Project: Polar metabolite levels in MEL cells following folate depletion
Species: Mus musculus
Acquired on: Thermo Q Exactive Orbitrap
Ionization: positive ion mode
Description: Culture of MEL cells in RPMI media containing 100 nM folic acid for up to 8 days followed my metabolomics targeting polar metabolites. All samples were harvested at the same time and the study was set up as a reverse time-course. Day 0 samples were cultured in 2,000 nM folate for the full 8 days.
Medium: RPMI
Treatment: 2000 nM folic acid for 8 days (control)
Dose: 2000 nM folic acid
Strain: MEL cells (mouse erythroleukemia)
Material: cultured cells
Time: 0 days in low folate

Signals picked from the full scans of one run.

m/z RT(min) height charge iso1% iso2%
405.009 11.23 3.4e6 1 10 -
422.036 11.23 1.9e6 1 9 3
291.129 11.26 5.1e6 1 11 1
744.082 11.28 1.3e6 1 24 7
123.055 11.32 2.0e6 - - -
191.066 11.32 1.3e6 1 7 -
261.037 11.40 1.6e6 1 7 2
278.063 11.40 1.4e6 1 6 2
267.062 11.40 1.3e6 1 10 -
427.095 11.42 3.8e6 1 14 7
225.016 11.44 1.5e6 1 8 -
243.026 11.44 9.9e5 1 7 -
431.102 11.46 1.3e6 - - -
362.119 11.48 1.7e6 1 15 2
375.114 11.50 2.0e6 1 15 3
242.641 11.52 2.2e6 2 25 -
470.080 11.52 1.6e6 1 16 3
203.150 11.63 3.4e6 1 9 -
144.982 11.67 1.6e6 1 5 45
467.997 11.71 1.7e6 1 9 3
146.165 11.79 9.6e5 1 8 -
344.108 11.85 1.5e6 1 13 2
613.158 11.91 1.8e7 1 24 10
616.162 11.91 2.1e6 1 20 10
635.140 11.91 1.5e6 1 25 10
307.083 11.92 2.8e6 2 24 -
277.103 11.96 1.1e6 1 11 -
502.002 12.08 7.4e6 1 10 3
484.975 12.08 6.3e6 1 10 3
263.087 12.08 8.2e5 1 10 -
249.071 12.10 9.7e5 - - -
506.945 12.10 8.7e5 1 26 21
444.031 12.10 8.3e5 1 11 -
322.992 12.22 3.8e6 - - -
341.003 12.22 3.6e6 1 7 2
238.092 12.29 9.5e5 1 8 -
215.016 12.33 8.2e5 1 6 -
483.991 12.39 6.0e6 1 10 3
189.160 12.41 2.2e6 1 9 -
144.982 12.49 1.6e6 - - -
152.047 12.49 9.4e5 - - -
116.071 12.61 1.2e6 1 5 -
161.128 12.72 1.2e6 - - -
144.982 12.80 1.6e6 - - -
146.165 12.80 1.3e6 1 7 -
161.128 12.84 2.6e6 1 7 -
306.075 13.00 2.5e6 1 10 4
523.998 13.06 6.2e6 1 11 3
455.081 13.26 8.2e5 1 16 4
74.096 13.34 4.0e6 - - -
714.642 13.36 1.0e6 - - -
74.096 13.38 4.4e6 - - -
144.982 13.38 1.2e6 - - -
714.726 13.38 8.5e5 - - -
144.982 13.66 1.5e6 - - -
147.113 13.73 1.3e6 1 8 -
155.127 13.76 3.8e6 - - -
246.181 13.76 1.2e6 1 12 -
137.103 13.78 8.9e5 - - -
139.123 13.93 1.5e6 1 9 -
175.119 14.06 3.3e7 - - -
175.119 14.23 9.9e7 - - -
197.101 14.30 1.1e6 - - -
175.119 14.33 1.2e8 1 7 -
130.097 14.35 2.3e6 - - -
127.098 14.35 1.6e6 - - -
176.116 14.35 1.5e6 - - -
349.230 14.35 1.1e6 - - -
175.112 14.38 8.5e5 - - -
185.127 14.40 1.1e7 - - -
74.096 14.40 5.3e6 - - -
118.086 14.45 3.9e6 - - -
74.096 14.57 4.6e6 - - -
74.096 14.62 4.4e6 - - -
74.096 14.70 5.2e6 - - -
74.096 14.87 4.5e6 - - -
74.096 15.00 5.6e6 1 5 -
152.047 15.00 9.4e5 1 6 -
118.086 15.02 4.2e6 - - -
139.123 15.02 1.4e6 - - -
144.982 15.02 8.6e5 - - -
74.096 15.07 4.5e6 - - -
74.096 15.20 4.7e6 - - -
74.096 15.40 4.6e6 - - -
74.096 15.47 4.0e6 - - -
74.096 15.80 4.3e6 - - -
74.096 15.92 4.3e6 - - -
74.096 16.02 4.3e6 - - -
74.096 16.15 4.3e6 - - -
74.096 16.38 4.4e6 - - -
74.096 16.53 4.5e6 - - -
74.096 16.70 4.6e6 - - -
158.165 16.73 1.3e6 - - -
74.096 16.88 4.2e6 - - -
74.096 17.23 4.3e6 - - -
118.086 17.23 3.8e6 - - -
158.165 17.23 1.6e6 1 10 -
74.096 17.36 4.1e6 - - -
74.096 17.58 4.2e6 - - -
74.096 17.74 3.8e6 - - -
74.096 17.96 4.0e6 - - -
74.096 18.06 4.3e6 - - -
74.096 18.24 3.5e6 - - -
74.096 18.34 3.4e6 - - -
74.096 18.39 3.6e6 - - -
74.096 18.47 3.3e6 - - -
128.953 18.49 8.6e5 - - -
74.096 18.54 4.0e6 - - -
128.953 18.57 1.8e6 - - -
128.953 18.74 3.1e7 - - -
168.946 18.74 5.5e6 - - -
74.096 18.84 3.8e6 - - -
128.953 18.86 1.7e8 - - -
168.946 18.86 3.3e7 - - -
128.947 18.93 1.4e6 - - -
128.948 18.96 1.9e6 - - -
729.792 19.00 9.8e5 - - -
643.837 19.03 2.4e6 1 12 -
612.837 19.03 2.1e6 - - -
758.819 19.03 1.3e6 - - -
466.840 19.03 9.7e5 - - -
234.905 19.03 8.5e5 - - -
212.936 19.05 2.2e6 - - -
550.837 19.05 1.3e6 - - -
447.849 19.05 1.3e6 - - -
486.864 19.07 8.8e6 1 8 -
632.846 19.07 6.2e6 - - -
716.828 19.07 4.2e6 1 13 4
128.958 19.07 1.8e6 - - -
528.855 19.07 1.4e6 - - -
968.775 19.07 1.1e6 1 16 -
954.684 19.07 8.5e5 - - -
168.946 19.10 5.0e7 - - -
720.774 19.10 3.7e6 1 10 5
685.828 19.10 2.3e6 - - -
727.819 19.10 2.3e6 - - -
665.819 19.10 2.1e6 1 13 -
581.837 19.10 2.0e6 - - -
707.810 19.10 1.8e6 - - -
610.864 19.10 1.6e6 - - -
539.846 19.10 1.5e6 - - -
802.783 19.10 1.4e6 - - -
718.802 19.10 1.3e6 - - -
687.800 19.10 1.2e6 - - -
886.764 19.10 1.2e6 - - -
497.855 19.10 1.1e6 - - -
519.838 19.10 1.1e6 - - -
645.809 19.10 9.9e5 - - -
354.894 19.10 9.4e5 - - -
625.786 19.10 9.3e5 - - -
393.863 19.10 8.6e5 - - -
526.883 19.10 7.2e6 - - -
128.953 19.12 2.6e8 - - -
234.917 19.12 1.1e8 - - -
274.910 19.12 8.0e7 1 2 1
340.881 19.12 5.0e7 1 3 2
380.874 19.12 3.3e7 1 4 2
446.845 19.12 2.8e7 - - -
402.882 19.12 1.7e7 - - -
552.810 19.12 1.4e7 - - -
570.846 19.12 8.2e6 - - -
592.828 19.12 7.4e6 1 8 -
636.791 19.12 7.3e6 1 11 4
654.828 19.12 6.9e6 - - -
252.928 19.12 6.4e6 - - -
676.809 19.12 6.2e6 1 12 4
698.791 19.12 5.1e6 1 9 -
592.802 19.12 4.9e6 - - -
358.918 19.12 2.8e6 - - -
760.792 19.12 2.7e6 1 15 -
780.801 19.12 2.2e6 1 18 -
769.810 19.12 2.1e6 - - -
764.737 19.12 2.1e6 1 12 -
634.819 19.12 2.0e6 - - -
623.828 19.12 2.0e6 - - -
674.837 19.12 1.9e6 - - -
826.738 19.12 1.8e6 - - -
864.783 19.12 1.7e6 - - -
884.793 19.12 1.7e6 - - -
791.792 19.12 1.6e6 - - -
603.819 19.12 1.4e6 - - -
875.774 19.12 1.3e6 - - -
813.774 19.12 1.3e6 1 19 -
590.855 19.12 1.3e6 - - -
420.866 19.12 1.1e6 - - -
855.765 19.12 1.0e6 - - -
499.827 19.12 9.9e5 - - -
464.882 19.14 7.4e6 - - -
380.899 19.14 6.5e6 - - -
614.809 19.14 6.5e6 - - -
696.819 19.14 2.4e6 - - -
811.801 19.14 2.2e6 - - -
844.773 19.14 1.9e6 - - -
749.801 19.14 1.8e6 1 12 -
541.819 19.14 1.6e6 1 11 -
559.855 19.14 1.3e6 - - -
656.801 19.14 1.2e6 - - -
917.766 19.14 1.1e6 1 15 -
842.801 19.14 1.1e6 - - -
948.765 19.14 8.9e5 - - -
